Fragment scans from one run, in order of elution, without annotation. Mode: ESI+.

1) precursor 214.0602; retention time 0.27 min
158.0916 ... 31
175.1251 ... 19
196.0467 ... 31
204.0872 ... 60
214.0607 ... 999

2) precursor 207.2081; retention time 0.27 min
104.1069 ... 999
105.1027 ... 36
115.0346 ... 230
120.0575 ... 31
126.0560 ... 32
132.0906 ... 37
140.0563 ... 31
147.0683 ... 34
148.0060 ... 45
148.0563 ... 81
182.0396 ... 45
184.0148 ... 32
189.0201 ... 34
190.0777 ... 23
201.1315 ... 55

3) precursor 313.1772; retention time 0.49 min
86.0948 ... 84
119.0487 ... 56
123.0447 ... 141
132.1033 ... 528
133.1031 ... 28
136.0756 ... 468
137.0804 ... 66
147.0467 ... 33
150.0543 ... 35
159.0784 ... 26
161.0730 ... 39
165.0560 ... 256
176.1093 ... 29
182.0816 ... 999
183.0864 ... 181
220.0864 ... 39
268.1242 ... 31
276.0935 ... 117
278.1054 ... 38
294.1017 ... 274
296.1123 ... 99
311.1269 ... 28

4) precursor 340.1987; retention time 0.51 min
86.0952 ... 366
87.0997 ... 36
120.9971 ... 26
132.1018 ... 999
133.1055 ... 73
148.0653 ... 26
159.0286 ... 134
163.0643 ... 33
165.0697 ... 44
182.0830 ... 24
184.0301 ... 27
188.1177 ... 27
190.0694 ... 46
203.1478 ... 24
205.1241 ... 26
207.0808 ... 91
208.0582 ... 42
215.1487 ... 27
326.1312 ... 40
326.1786 ... 29
329.6842 ... 29
335.2616 ... 26

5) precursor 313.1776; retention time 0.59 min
86.0950 ... 69
97.1003 ... 21
119.0475 ... 35
123.0435 ... 154
132.1020 ... 271
136.0758 ... 415
137.0787 ... 29
147.0463 ... 89
165.0549 ... 411
166.0586 ... 40
182.0826 ... 999
183.0849 ... 143
247.2381 ... 21
248.2475 ... 23
250.1028 ... 28
265.2512 ... 24
276.0989 ... 32
278.1049 ... 30
294.1163 ... 23
296.1135 ... 87
311.2970 ... 29

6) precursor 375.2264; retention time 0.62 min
84.0796 ... 69
86.0954 ... 340
102.0571 ... 68
127.0881 ... 69
129.1052 ... 142
130.0888 ... 57
132.1019 ... 684
143.1212 ... 63
147.1125 ... 224
148.0598 ... 72
158.0898 ... 66
201.1239 ... 329
243.1352 ... 101
246.1502 ... 127
260.1940 ... 57
270.1876 ... 86
339.2907 ... 64
345.2408 ... 52
357.1828 ... 70
357.2094 ... 69
373.2249 ... 107
375.2276 ... 999

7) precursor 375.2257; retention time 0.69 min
86.0965 ... 143
129.1022 ... 225
130.0831 ... 116
131.0822 ... 80
133.0582 ... 144
141.1082 ... 73
147.1150 ... 336
148.0604 ... 84
175.1194 ... 104
183.1140 ... 75
189.1288 ... 73
201.0834 ... 89
201.1250 ... 368
229.1197 ... 95
243.1349 ... 116
260.1980 ... 96
265.2572 ... 73
272.9297 ... 68
356.2006 ... 71
357.2992 ... 75
373.3116 ... 69
375.2302 ... 999

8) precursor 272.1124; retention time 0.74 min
86.0928 ... 86
110.0743 ... 55
116.0762 ... 129
127.0863 ... 65
129.1021 ... 98
130.0574 ... 104
144.9899 ... 55
147.8508 ... 51
155.0788 ... 98
173.0922 ... 93
183.1179 ... 55
183.8618 ... 60
197.1356 ... 72
202.9964 ... 101
203.0223 ... 64
227.1022 ... 98
237.1275 ... 90
253.1525 ... 54
257.0477 ... 68
257.1516 ... 54
266.1133 ... 52
272.1125 ... 999

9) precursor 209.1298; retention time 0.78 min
84.0411 ... 151
85.0645 ... 63
86.0950 ... 999
102.0525 ... 63
112.0855 ... 88
113.0610 ... 104
129.0637 ... 65
129.0998 ... 91
130.0941 ... 114
136.0698 ... 56
156.1134 ... 86
158.0947 ... 110
164.1081 ... 56
165.1186 ... 60
175.1225 ... 623
176.1215 ... 69
181.0040 ... 71
195.8002 ... 71
197.1255 ... 170
200.1248 ... 775
200.8633 ... 69
209.1274 ... 671

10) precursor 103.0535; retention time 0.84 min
84.9583 ... 31
103.0535 ... 999

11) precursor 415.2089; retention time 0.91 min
126.0557 ... 238
137.0469 ... 76
138.0545 ... 158
144.0666 ... 91
145.0697 ... 45
166.0856 ... 67
168.0668 ... 200
175.1197 ... 60
186.0765 ... 230
187.0809 ... 67
187.1072 ... 85
204.0880 ... 999
205.0922 ... 99
217.1184 ... 40
227.0973 ... 38
250.0454 ... 46
250.1306 ... 585
251.1366 ... 58
253.1193 ... 39
369.1156 ... 40
399.2313 ... 39
413.2049 ... 117

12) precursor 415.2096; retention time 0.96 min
84.0420 ... 77
98.0600 ... 55
120.0784 ... 64
126.0565 ... 195
137.0482 ... 75
138.0565 ... 321
144.0652 ... 136
166.0904 ... 57
168.0679 ... 154
169.0673 ... 44
175.1179 ... 88
186.0789 ... 281
187.1087 ... 89
204.0874 ... 999
205.0890 ... 65
222.0480 ... 52
250.1293 ... 416
251.1317 ... 68
253.1293 ... 56
390.8037 ... 47
413.1966 ... 56
413.2149 ... 78

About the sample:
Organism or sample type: Mus musculus
Instrument: maXis
This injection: material: feces; treatment: high-fat diet; extract: ethanol-water (9:1); time: 11 months; strain: C57Bl/6; method: reverse phase C18, ESI positive, maXis Impact HD; genotype: Iga knockout; health: obese no IgA; antibiotics: none
Project: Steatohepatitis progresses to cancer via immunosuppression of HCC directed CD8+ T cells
